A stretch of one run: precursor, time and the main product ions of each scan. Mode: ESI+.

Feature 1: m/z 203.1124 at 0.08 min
# Mass,intensity
82.9987,58
83.9999,5
101.0091,100
101.9688,4
102.9538,3
102.9660,5
108.0915,3
119.0216,21
142.9364,12
143.0210,19
143.0359,6
143.0547,42
161.0280,11
161.0644,52
161.0914,9
168.1056,4
185.1392,8
186.0795,8
186.1229,12

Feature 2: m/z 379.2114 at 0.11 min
# Mass,intensity
149.0216,12
154.9329,8
172.9437,17
196.9424,3
214.9532,100
214.9826,3
232.9640,13
250.0880,3
256.9641,21
256.9958,5
257.9659,2
258.9414,7
258.9664,10
261.1479,6
274.9783,12
275.0143,8
276.9611,6
276.9804,3
318.9606,3
318.9989,5
337.0055,4
379.2111,3

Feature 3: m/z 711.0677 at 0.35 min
# Mass,intensity
177.0436,12
283.0496,23
285.0470,33
287.0444,9
336.0536,48
338.0503,100
340.0468,35
389.0573,18
391.0533,46
393.0508,24
442.0599,19
444.0563,75
446.0533,54
495.0620,14
497.0591,79
499.0563,81
550.0644,11
552.0586,17
603.0651,13
605.0626,30
658.0656,18
711.0691,31

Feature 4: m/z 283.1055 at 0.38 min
# Mass,intensity
96.9548,2
112.8981,14
114.9617,17
118.8874,1
141.9989,1
150.9786,2
166.9506,14
169.1154,5
200.0624,4
201.0750,12
209.0199,1
222.9513,7
227.0860,7
246.9564,6
283.1019,100

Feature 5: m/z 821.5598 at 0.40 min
# Mass,intensity
114.8945,22
136.9393,36
218.9481,46
234.9138,54
268.8313,26
292.8751,87
294.8760,37
308.8510,27
316.9204,100
332.8915,68
334.8990,26
414.9161,24
474.8517,25
496.9052,31
543.7104,26
594.8727,31
604.7858,25
624.7101,25
641.8411,25
686.7792,35
723.6805,33
802.6995,24

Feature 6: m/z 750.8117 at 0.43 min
# Mass,intensity
136.9401,12
210.8701,8
218.9389,8
234.9201,17
276.8968,11
292.8782,84
300.9498,11
308.8503,24
316.9205,36
332.8862,15
390.8499,14
398.9265,17
456.8740,34
472.8517,60
488.8363,21
496.8965,9
512.8643,10
554.8450,15
554.8655,34
570.8328,57
652.8344,44
750.8103,100

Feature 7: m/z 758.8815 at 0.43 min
# Mass,intensity
136.9398,17
218.9442,23
234.9168,17
292.8795,7
300.9476,44
308.8508,8
316.9192,62
382.9458,9
398.9245,24
414.8986,11
464.7864,10
464.9490,8
480.7600,9
480.9295,56
496.9008,29
562.7578,6
562.9298,43
578.9033,93
594.8735,24
660.7366,9
660.9022,40
758.8763,100

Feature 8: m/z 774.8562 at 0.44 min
# Mass,intensity
136.9398,16
218.9418,25
234.9156,30
292.8749,5
300.9470,25
316.9205,79
332.8952,24
382.9521,6
398.9232,32
414.8943,32
415.1441,7
480.9240,35
496.8995,70
497.1494,5
512.8726,21
578.7495,6
578.9034,60
594.8793,79
610.8469,10
676.8760,50
692.8647,6
774.8577,100

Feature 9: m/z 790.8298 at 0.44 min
# Mass,intensity
136.9404,15
218.9412,12
234.9161,32
236.9188,6
300.9437,7
308.8457,5
316.9195,78
330.9629,4
332.8935,54
398.9240,21
413.1541,3
414.8972,48
496.9026,56
512.8696,41
512.8882,16
528.8459,4
594.8759,79
610.8494,72
626.8205,7
692.7662,4
692.8511,37
790.8365,100

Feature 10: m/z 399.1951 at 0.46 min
# Mass,intensity
136.9409,100
202.9718,4
218.9431,59
234.9170,19
300.9474,62
316.9204,37
317.0513,2
381.1964,3
399.1945,58

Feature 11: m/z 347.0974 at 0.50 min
# Mass,intensity
120.9664,100
223.1452,2
287.0754,78
293.2030,3
311.1902,2
329.2141,7
347.0963,32

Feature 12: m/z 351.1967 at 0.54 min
# Mass,intensity
81.0684,1
105.0714,1
111.0784,1
112.8982,2
123.0861,1
124.9215,3
143.0878,2
151.0995,2
175.1081,1
177.0821,1
231.1258,1
249.1618,1
252.9202,1
269.1194,2
291.0611,1
291.1750,1
297.1794,1
316.2137,2
333.1956,4
334.2061,2
351.1936,100

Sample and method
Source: Rattus norvegicus
Sample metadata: method: reversed phase LC-QTOF; genotype: high capacity runner; treatment: caloric restriction 40%; feeding state: Fast; material: plasma; time: 52 weeks of diet
Study: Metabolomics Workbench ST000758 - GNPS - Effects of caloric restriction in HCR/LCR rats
